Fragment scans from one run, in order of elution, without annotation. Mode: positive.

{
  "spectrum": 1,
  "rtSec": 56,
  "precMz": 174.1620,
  "moz": [84.9561, 86.0947, 86.9631, 90.9022, 92.8986, 100.0753, 100.9667, 106.9884, 113.9405, 116.9316, 120.9551, 122.0176, 125.9914, 127.0878, 129.1026, 131.9312, 136.9488, 150.9436],
  "intensity": [32, 24, 9, 18, 10, 6, 6, 5, 5, 8, 5, 5, 5, 5, 100, 6, 7, 8]
}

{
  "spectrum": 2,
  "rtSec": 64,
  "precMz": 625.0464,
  "moz": [477.9894, 540.0068, 558.0159, 622.0292, 623.0309],
  "intensity": [6, 14, 4, 100, 17]
}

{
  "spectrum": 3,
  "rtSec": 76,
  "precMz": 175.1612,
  "moz": [84.9577, 86.0944, 90.9022, 90.9453, 92.8969, 96.9357, 106.9963, 121.0703, 123.0249, 129.1024, 130.0654, 130.1010, 130.9702, 132.9594, 138.9564, 141.0909, 151.9391, 169.9505],
  "intensity": [23, 13, 19, 5, 12, 8, 13, 5, 10, 100, 6, 11, 6, 6, 5, 6, 5, 7]
}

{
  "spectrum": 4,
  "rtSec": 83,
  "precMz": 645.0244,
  "moz": [169.1015, 267.1288, 270.9572, 316.9788, 326.8479, 359.2089, 396.7802, 397.7276, 401.0146, 404.9172, 428.9969, 440.8619, 468.9089, 502.8523, 504.6823, 522.9581, 523.7922, 568.8685],
  "intensity": [38, 41, 50, 100, 47, 36, 45, 43, 43, 41, 50, 41, 38, 52, 50, 43, 62, 45]
}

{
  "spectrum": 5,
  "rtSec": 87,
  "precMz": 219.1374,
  "moz": [84.0794, 84.9581, 112.1104, 116.0687, 128.0703, 145.0152, 146.9972, 154.9780, 155.0796, 156.1069, 158.9964, 165.0101, 168.9266, 172.9492, 173.0946, 176.9348, 187.9454, 207.0212],
  "intensity": [100, 7, 13, 6, 22, 6, 6, 5, 7, 6, 6, 6, 13, 6, 12, 7, 5, 6]
}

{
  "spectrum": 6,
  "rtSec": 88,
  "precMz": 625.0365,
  "moz": [477.9891, 540.0063, 558.0191, 622.0283, 623.0320],
  "intensity": [6, 15, 5, 100, 16]
}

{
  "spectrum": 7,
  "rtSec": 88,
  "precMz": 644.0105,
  "moz": [257.0662, 321.1271, 388.9702, 390.0727, 393.8314, 408.9624, 465.9001, 565.1361, 644.0110],
  "intensity": [6, 6, 4, 8, 5, 7, 6, 8, 100]
}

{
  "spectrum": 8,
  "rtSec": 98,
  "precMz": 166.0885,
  "moz": [84.9579, 91.0528, 93.0694, 103.0533, 104.0580, 120.0810, 121.0858],
  "intensity": [5, 10, 12, 45, 5, 100, 6]
}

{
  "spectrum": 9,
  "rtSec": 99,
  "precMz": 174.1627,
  "moz": [84.9583, 85.0598, 86.0942, 116.9717, 117.0710, 129.1026, 130.1077, 131.9285, 156.9770],
  "intensity": [40, 8, 15, 8, 7, 100, 8, 5, 10]
}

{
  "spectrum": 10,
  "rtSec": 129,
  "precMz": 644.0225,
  "moz": [80.9460, 169.0001, 216.9198, 248.9715, 250.9547, 294.8897, 379.9439, 398.0855, 436.8348, 449.7462, 462.7426, 503.0524, 522.9452, 537.8638, 574.7610, 644.0134],
  "intensity": [8, 7, 7, 9, 6, 5, 6, 6, 8, 6, 10, 10, 5, 5, 7, 100]
}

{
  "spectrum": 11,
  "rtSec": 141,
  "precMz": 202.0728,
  "moz": [82.0260, 84.0428, 84.0790, 85.0272, 85.0439, 90.9476, 98.0562, 105.0046, 128.9467, 132.0828, 141.0678, 143.0783, 173.0483],
  "intensity": [25, 100, 5, 20, 6, 6, 7, 6, 8, 7, 6, 13, 7]
}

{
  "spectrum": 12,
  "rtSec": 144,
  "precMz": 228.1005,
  "moz": [82.0501, 83.0584, 93.0431, 95.0597, 109.0625, 110.0709, 111.0754, 138.1037, 154.0623, 182.0928],
  "intensity": [4, 29, 15, 9, 6, 100, 7, 35, 15, 8]
}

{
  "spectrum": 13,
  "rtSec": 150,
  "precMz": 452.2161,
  "moz": [90.0533, 113.0695, 114.0535, 141.0669, 142.0877, 146.0598, 171.0492, 185.0918, 186.0938, 188.0732, 203.0036, 205.1007, 214.0943, 215.1567, 221.0533, 231.1010, 247.9929, 259.1066],
  "intensity": [8, 13, 7, 12, 100, 16, 7, 15, 7, 37, 7, 8, 7, 7, 10, 18, 7, 8]
}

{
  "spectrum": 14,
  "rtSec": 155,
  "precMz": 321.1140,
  "moz": [82.0635, 83.0669, 88.0360, 116.9952, 128.0706, 132.0284, 138.0677, 156.9753, 164.1106, 174.0980, 198.9897, 219.0196, 219.0975, 222.7980, 231.0614, 239.8562, 296.9698, 319.1346],
  "intensity": [48, 5, 6, 5, 100, 4, 5, 6, 5, 5, 7, 7, 5, 8, 11, 6, 6, 5]
}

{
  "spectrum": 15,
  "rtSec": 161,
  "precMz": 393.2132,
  "moz": [115.9580, 117.0976, 129.0998, 135.9749, 149.0297, 173.1326, 182.8879, 184.0639, 223.1049, 234.9802, 237.9774, 245.0790, 256.1329, 291.1258, 333.1042, 335.1901, 347.1636, 393.2113],
  "intensity": [8, 7, 7, 8, 7, 7, 6, 6, 10, 7, 8, 6, 7, 8, 7, 7, 7, 100]
}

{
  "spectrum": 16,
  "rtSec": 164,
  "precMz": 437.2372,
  "moz": [90.9746, 110.0696, 114.0888, 132.0380, 136.0737, 141.0666, 142.9878, 158.0438, 226.2037, 254.8722, 255.1046, 275.0312, 281.0484, 315.9883, 352.9799, 354.9277, 363.9576, 437.2399],
  "intensity": [6, 7, 6, 9, 9, 8, 7, 8, 6, 7, 7, 8, 6, 7, 7, 9, 6, 100]
}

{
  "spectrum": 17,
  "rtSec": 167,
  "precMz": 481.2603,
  "moz": [82.9435, 86.0979, 120.0800, 136.0497, 182.0952, 254.8428, 264.9974, 278.8223, 280.0942, 281.1437, 300.0714, 301.1413, 320.9324, 339.9125, 362.1366, 363.1816, 443.0352, 481.2580],
  "intensity": [8, 8, 7, 11, 23, 6, 6, 7, 7, 6, 8, 7, 7, 7, 8, 8, 6, 100]
}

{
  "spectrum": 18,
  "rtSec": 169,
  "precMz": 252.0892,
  "moz": [119.0915, 123.0469, 132.0464, 133.0562, 135.0438, 145.0284, 151.0647, 153.0735, 160.0398, 162.0556, 163.0129, 163.0397, 164.0417, 178.0535, 179.0539, 181.9799, 192.9657, 205.0487],
  "intensity": [12, 8, 8, 12, 73, 9, 17, 8, 45, 49, 7, 27, 11, 100, 16, 8, 8, 9]
}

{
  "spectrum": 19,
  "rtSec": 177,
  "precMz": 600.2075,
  "moz": [142.0876, 172.0640, 226.0414, 232.0579, 244.0533, 262.0633, 263.0616, 280.0727, 295.0994, 313.1096, 314.1107, 385.0977, 413.1248, 414.1338, 431.1354, 432.1422],
  "intensity": [4, 6, 27, 16, 47, 87, 9, 32, 14, 29, 7, 4, 60, 17, 100, 18]
}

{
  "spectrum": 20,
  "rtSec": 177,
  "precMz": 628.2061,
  "moz": [232.0579, 233.0619, 440.0836, 441.1241, 442.1289],
  "intensity": [100, 13, 6, 34, 6]
}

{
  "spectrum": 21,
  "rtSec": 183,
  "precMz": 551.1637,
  "moz": [166.0645, 180.0415, 208.0998, 211.0697, 214.0107, 224.0341, 248.0601, 252.0272, 253.0290, 264.0218, 288.0864, 295.1209, 298.0711, 299.0711, 299.1201, 300.0386, 310.0442, 416.1343],
  "intensity": [5, 8, 8, 6, 7, 8, 5, 100, 8, 5, 6, 9, 76, 14, 5, 7, 5, 5]
}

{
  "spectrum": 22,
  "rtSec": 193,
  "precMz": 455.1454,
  "moz": [103.0053, 148.0181, 160.0345, 161.0117, 188.0313, 192.0071, 220.0036, 221.0015, 232.0578, 234.0737, 235.0796, 264.0793, 266.0464, 267.0504, 268.0455, 271.1654],
  "intensity": [8, 6, 15, 4, 25, 5, 100, 9, 15, 68, 14, 7, 89, 12, 9, 5]
}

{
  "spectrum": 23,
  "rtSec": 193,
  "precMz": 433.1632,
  "moz": [210.0736, 212.0918, 213.0947, 244.0646, 245.0668, 246.0648],
  "intensity": [6, 72, 6, 100, 10, 5]
}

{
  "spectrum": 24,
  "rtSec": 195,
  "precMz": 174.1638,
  "moz": [76.9259, 84.9559, 86.0944, 90.9021, 92.8998, 94.0400, 97.0061, 98.9891, 101.0716, 108.0147, 117.0582, 129.1022, 130.1026, 131.9302, 132.0052, 132.9365, 139.0154, 146.0459],
  "intensity": [6, 5, 22, 13, 13, 6, 7, 8, 6, 7, 9, 100, 10, 13, 9, 7, 10, 8]
}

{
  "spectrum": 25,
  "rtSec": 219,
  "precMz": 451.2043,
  "moz": [174.0527, 202.0466, 248.0889, 249.0925],
  "intensity": [13, 49, 100, 15]
}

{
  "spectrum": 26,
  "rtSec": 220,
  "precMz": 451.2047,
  "moz": [174.0518, 202.0468, 248.0896, 249.0892],
  "intensity": [16, 37, 100, 10]
}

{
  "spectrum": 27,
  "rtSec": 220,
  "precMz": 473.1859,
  "moz": [91.0104, 130.0854, 132.9932, 169.0889, 174.0542, 202.0477, 203.0488, 206.0748, 233.1404, 248.0902, 267.1201, 275.0503, 277.0717, 319.0001, 380.7601, 381.1235, 397.0990, 456.1614],
  "intensity": [16, 6, 8, 6, 22, 56, 8, 8, 7, 100, 10, 7, 6, 6, 8, 7, 7, 8]
}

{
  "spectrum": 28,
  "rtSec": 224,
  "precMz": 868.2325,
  "moz": [248.0890, 333.0647, 355.0468, 356.0506, 357.0487],
  "intensity": [17, 5, 100, 15, 6]
}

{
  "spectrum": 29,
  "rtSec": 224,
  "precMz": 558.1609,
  "moz": [201.1348, 202.0479, 210.0742, 237.0850, 248.0917, 249.0922, 260.0970, 264.0578, 278.0901, 333.0624, 354.9494, 355.0461, 356.0512, 357.0371, 485.1921],
  "intensity": [4, 9, 5, 4, 46, 9, 5, 5, 8, 4, 5, 100, 35, 15, 7]
}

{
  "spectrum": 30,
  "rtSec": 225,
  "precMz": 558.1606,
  "moz": [146.0956, 202.0480, 220.0568, 248.0891, 249.0932, 278.0909, 333.0689, 355.0478, 356.0500, 357.0306, 555.2719, 556.2850],
  "intensity": [4, 23, 4, 27, 4, 5, 14, 100, 9, 7, 5, 4]
}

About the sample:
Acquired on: maXis
Sample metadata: run type: standard; material: synthetic conjugated bile acid mixture (bile acids CA, CDCA, DCA, HDCA, UDCA, muricholic acids with amino acids); method: maXis Q-ToF LC-MS/MS
Study: Synthetic Conjugated Bile Acid Mixtures qtof
